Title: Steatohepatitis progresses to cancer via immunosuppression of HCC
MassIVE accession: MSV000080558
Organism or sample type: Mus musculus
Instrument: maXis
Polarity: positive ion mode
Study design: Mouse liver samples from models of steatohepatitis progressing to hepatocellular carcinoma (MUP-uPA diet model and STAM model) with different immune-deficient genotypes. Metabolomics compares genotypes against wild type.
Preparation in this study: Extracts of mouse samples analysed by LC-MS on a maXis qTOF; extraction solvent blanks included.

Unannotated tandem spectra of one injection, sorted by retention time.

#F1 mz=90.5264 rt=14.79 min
77.996(99),
78.994(36),
82.997(32),
87.004(999),
87.042(51),
87.064(34),
88.004(57),
88.023(245)

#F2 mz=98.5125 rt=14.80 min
77.020(58),
77.998(96),
84.949(39),
86.007(207),
87.003(355),
88.004(60),
88.025(82),
95.008(70),
95.033(51),
96.010(999)

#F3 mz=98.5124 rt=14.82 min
77.996(47),
82.999(49),
87.004(999),
88.024(44),
90.948(88),
95.011(124),
96.010(933),
96.091(37)

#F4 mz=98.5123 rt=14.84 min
77.997(61),
86.006(51),
87.004(999),
95.014(68),
96.010(981),
97.012(41)

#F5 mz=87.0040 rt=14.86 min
82.977(453),
85.090(484),
87.005(999)

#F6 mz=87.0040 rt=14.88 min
75.008(223),
82.981(117),
84.015(999),
87.002(106)

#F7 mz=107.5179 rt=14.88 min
84.016(409),
86.007(676),
93.021(999),
94.024(106),
95.012(732),
97.955(141),
100.990(116),
104.015(141)

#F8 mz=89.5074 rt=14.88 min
77.997(60),
86.008(99),
87.004(999)

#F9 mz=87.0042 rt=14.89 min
75.009(424),
84.015(999),
85.011(150)

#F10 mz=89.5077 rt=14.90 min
77.999(44),
86.006(117),
87.004(999)

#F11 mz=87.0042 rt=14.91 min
84.015(319),
87.003(999)

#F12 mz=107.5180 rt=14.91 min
77.903(90),
78.037(114),
79.054(104),
81.938(83),
83.992(139),
84.018(76),
86.006(621),
87.006(153),
88.024(108),
90.023(111),
92.994(118),
93.020(999),
95.013(229),
96.025(114),
98.011(101),
102.025(83),
105.033(108)

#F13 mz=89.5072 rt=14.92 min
77.999(34),
86.006(151),
87.004(999)

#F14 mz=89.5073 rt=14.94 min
77.998(44),
86.007(123),
87.004(999)

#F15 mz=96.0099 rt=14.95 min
77.998(102),
82.996(63),
83.039(32),
86.006(211),
87.005(999),
88.950(45),
90.947(100),
93.021(107),
94.067(40),
96.010(470)

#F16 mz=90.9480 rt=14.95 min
87.004(999),
87.092(37),
88.024(63),
90.948(188)

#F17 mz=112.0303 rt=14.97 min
77.998(96),
87.004(999),
88.005(55),
90.947(122),
96.010(498),
97.010(117),
99.014(178),
99.948(62),
105.016(37),
106.016(46)

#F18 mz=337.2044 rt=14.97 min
83.086(207),
115.978(128),
140.970(207),
179.019(128),
191.891(167),
197.016(128),
207.965(133),
216.027(148),
227.873(153),
229.049(138),
254.892(148),
273.158(133),
283.085(153),
306.795(157),
312.862(172),
313.869(133),
318.898(138),
335.169(999)

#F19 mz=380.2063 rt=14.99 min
147.012(60),
160.024(94),
164.999(121),
174.001(63),
175.031(63),
179.986(64),
214.899(55),
236.982(53),
269.078(74),
329.197(63),
335.166(78),
337.189(229),
338.190(94),
339.191(63),
339.217(107),
355.151(64),
355.193(999),
356.195(165)

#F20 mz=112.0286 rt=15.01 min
78.000(84),
81.938(37),
87.004(999),
88.004(115),
90.014(45),
90.948(188),
96.010(600),
97.009(144),
99.013(189),
99.949(166),
106.016(70),
112.028(31)
